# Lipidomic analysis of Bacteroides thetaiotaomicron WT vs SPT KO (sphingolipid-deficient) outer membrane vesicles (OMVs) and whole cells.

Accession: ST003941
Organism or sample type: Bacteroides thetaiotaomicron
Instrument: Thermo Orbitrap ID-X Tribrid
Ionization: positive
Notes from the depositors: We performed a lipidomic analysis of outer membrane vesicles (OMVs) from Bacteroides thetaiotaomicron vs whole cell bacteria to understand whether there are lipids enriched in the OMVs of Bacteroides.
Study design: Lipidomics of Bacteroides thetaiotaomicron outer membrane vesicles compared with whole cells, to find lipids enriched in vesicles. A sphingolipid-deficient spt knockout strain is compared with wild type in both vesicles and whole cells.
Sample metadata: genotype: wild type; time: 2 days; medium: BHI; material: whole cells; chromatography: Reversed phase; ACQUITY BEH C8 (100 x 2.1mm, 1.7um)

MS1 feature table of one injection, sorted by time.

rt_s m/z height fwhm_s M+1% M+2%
465 824.959 1.2e5 3 - -
465 1431.969 1.2e5 3 80 -
465 1438.932 1.0e5 2 - -
465 765.468 9.9e4 9 - -
465 1490.977 9.1e4 2 81 -
465 839.491 8.9e4 3 - -
465 1194.225 8.7e4 2 - -
465 1457.404 8.2e4 2 - -
465 724.473 7.7e4 6 63 -
465 1471.934 7.1e4 3 - -
465 1284.924 2.9e5 5 77 33
465 522.452 1.5e5 3 - -
465 665.451 1.4e5 2 - -
465 969.179 1.0e5 4 - -
465 1327.940 9.3e4 3 - -
465 1142.183 9.2e4 4 129 -
465 842.443 8.9e4 3 - -
465 1459.911 8.1e4 3 141 -
465 486.424 7.8e4 4 - -
465 1409.989 7.5e4 5 - -
465 1441.439 7.4e4 2 - -
466 827.466 2.6e5 8 45 15
466 650.951 2.3e5 6 70 -
466 739.946 2.1e5 4 - -
466 1462.918 1.7e5 6 82 44
466 1271.008 1.6e5 2 - -
466 1139.677 1.4e5 3 - -
466 243.196 1.2e5 3 - -
466 903.452 1.1e5 7 70 -
466 1447.937 9.5e4 6 86 -
466 561.491 9.1e4 6 - -
466 1253.981 8.6e4 2 85 -
466 880.486 7.8e4 4 - -
466 1061.675 6.6e4 4 - -
466 541.278 6.5e4 3 - -
466 299.258 3.1e5 3 - -
466 1190.984 1.6e5 2 54 -
466 758.433 1.4e5 7 - -
466 714.468 9.4e4 3 - -
466 810.899 7.6e4 3 - -
466 1300.895 7.4e4 6 - -
466 1468.897 7.1e4 3 - -
467 889.436 3.4e5 7 49 -
467 600.568 2.4e5 3 40 -
467 723.565 2.0e5 3 42 -
467 768.922 1.8e5 9 92 -
467 706.502 1.6e5 3 - -
467 1053.189 7.3e4 2 - -
467 824.398 7.3e4 4 - -
467 842.945 6.8e4 3 - -
467 565.444 3.0e5 4 33 -
467 662.500 2.3e5 3 39 -
467 485.420 1.9e5 8 - -
467 583.470 1.5e5 3 - -
467 965.423 1.2e5 5 55 -
467 1337.859 8.4e4 3 105 -
467 313.274 8.1e4 6 - -
467 957.423 6.7e4 9 - -
467 1048.909 2.9e5 3 68 24
467 1106.004 1.7e5 2 - -
467 686.476 9.9e4 3 40 -
467 368.389 8.3e4 2 - -
468 285.242 4.7e5 6 15 -
468 468.413 4.3e5 6 19 -
468 257.211 2.9e5 3 20 -
468 523.376 1.5e5 4 33 -
468 925.711 1.1e5 3 56 -
468 710.579 8.8e4 4 35 -
468 662.443 7.9e4 5 - -
468 991.815 2.3e5 3 67 26
469 606.450 3.1e5 3 35 -
469 669.924 1.5e5 5 53 -
469 626.512 9.8e4 3 - -
469 627.464 9.4e4 3 - -
469 815.432 7.2e4 3 - -
469 812.529 7.1e4 2 - -
469 578.513 6.5e4 5 - -
469 733.429 3.7e5 4 - -
469 737.544 1.5e5 4 47 -
469 801.416 1.3e5 4 26 -
469 809.415 1.2e5 3 51 -
469 661.942 1.1e5 5 - -
469 1291.929 1.0e5 2 74 -
469 764.440 6.6e4 5 - -
469 730.463 3.5e5 4 38 17
469 746.428 3.4e5 5 21 -
469 671.458 3.3e5 3 43 9
469 795.400 1.9e5 3 37 -
469 768.410 1.8e5 6 32 -
469 743.446 7.9e4 7 101 -
470 570.473 1.3e5 6 31 -
470 747.446 8.8e4 4 - -
470 752.445 7.5e4 4 - -
470 734.533 1.4e5 3 39 -
470 691.539 1.1e5 6 40 -
470 674.476 9.2e4 7 - -
470 580.470 8.3e4 6 - -
471 677.523 1.2e5 7 38 -
471 734.497 1.0e5 3 39 -
471 982.805 9.5e4 4 72 -
471 282.905 7.2e4 10 - -
471 653.318 6.5e4 9 - -
472 684.458 1.8e5 4 45 -
472 764.495 1.2e5 5 - -
472 324.893 8.4e4 7 - -
472 318.876 7.0e4 9 - -
472 569.418 3.8e5 5 43 -
472 605.475 1.5e5 4 34 -
472 256.906 9.1e4 7 - -
472 454.867 8.9e4 7 - -
472 386.864 7.6e4 7 - -
473 455.313 2.4e5 7 31 -
473 587.429 1.9e5 3 32 -
473 296.921 1.3e5 9 - -
473 400.879 1.2e5 7 - -
473 635.362 1.2e5 9 - -
473 282.204 1.1e5 7 - -
473 338.909 1.0e5 9 - -
473 635.431 9.9e4 3 - -
473 310.936 9.4e4 10 - -
473 270.921 8.2e4 7 - -
473 576.496 7.5e4 5 - -
473 346.908 6.9e4 8 - -
473 454.851 6.6e4 7 - -
473 457.272 1.2e5 6 28 -
473 332.892 1.0e5 9 - -
473 214.918 9.7e4 10 - -
473 859.606 8.5e4 7 68 -
473 468.867 8.5e4 8 - -
473 614.511 7.2e4 3 - -
473 302.938 6.8e4 8 - -
474 578.409 1.3e5 5 34 -
474 452.870 1.2e5 6 - -
474 414.895 7.0e4 7 - -
474 874.545 6.9e4 2 - -
474 528.462 1.7e5 6 - -
474 593.475 8.4e4 3 - -
474 493.425 7.7e4 4 - -
475 717.486 4.2e5 6 37 -
475 597.395 3.7e5 3 33 -
475 785.473 3.1e5 6 45 -
475 723.503 2.4e5 6 41 -
475 999.729 1.7e5 2 70 -
475 799.489 1.2e5 3 27 -
475 838.545 9.9e4 3 52 -
475 698.512 9.3e4 2 100 -
475 600.556 8.5e4 2 48 -
475 713.459 6.5e4 2 - -
475 317.215 3.9e5 4 18 -
475 1139.853 2.9e5 2 87 31
475 617.492 2.6e5 3 36 55
475 763.491 2.6e5 6 - -
475 622.538 1.9e5 3 41 -
475 243.178 1.4e5 3 - -
475 777.507 1.3e5 6 37 -
475 847.444 1.2e5 6 59 -
475 861.460 9.8e4 2 - -
475 853.461 8.1e4 6 43 -
475 401.223 7.6e4 5 - -
475 709.503 6.6e4 2 106 -
476 614.536 1.3e5 8 - -
476 772.033 6.5e4 2 - -
476 579.460 3.4e5 2 31 -
476 870.544 9.1e4 2 - -
476 723.948 7.4e4 3 - -
476 637.306 6.9e4 13 - -
476 1230.889 6.8e4 2 - -
476 864.527 4.1e5 2 47 -
476 773.400 1.1e5 3 - -
476 932.515 1.1e5 2 - -
476 860.370 8.7e4 3 - -
477 1365.889 3.8e5 3 53 -
477 818.381 3.3e5 6 52 -
477 824.397 2.2e5 5 - -
477 768.493 2.2e5 2 93 -
477 1211.913 1.9e5 4 62 -
477 363.689 1.8e5 7 - -
477 862.544 1.5e5 2 - -
477 756.911 1.3e5 4 - -
477 1061.650 1.3e5 4 - -
477 792.381 1.2e5 7 - -
477 574.505 1.2e5 2 - -
477 797.469 1.2e5 2 - -
477 275.164 9.7e4 3 - -
477 1348.883 4.1e5 4 143 -
477 757.502 3.8e5 3 73 -
477 1359.873 3.6e5 3 110 -
477 770.426 3.4e5 5 51 -
477 1418.461 2.7e5 2 - -
477 1437.436 1.8e5 2 - -
477 1008.183 1.8e5 4 - -
477 729.424 1.6e5 3 - -
477 1093.227 1.5e5 4 135 -
477 1362.880 1.4e5 4 91 -
477 566.551 1.3e5 4 - -
477 649.962 1.0e5 3 - -
477 572.488 1.0e5 2 - -
477 228.196 7.9e4 15 - -
478 709.417 4.7e5 4 61 -
478 1025.151 3.6e5 4 - -
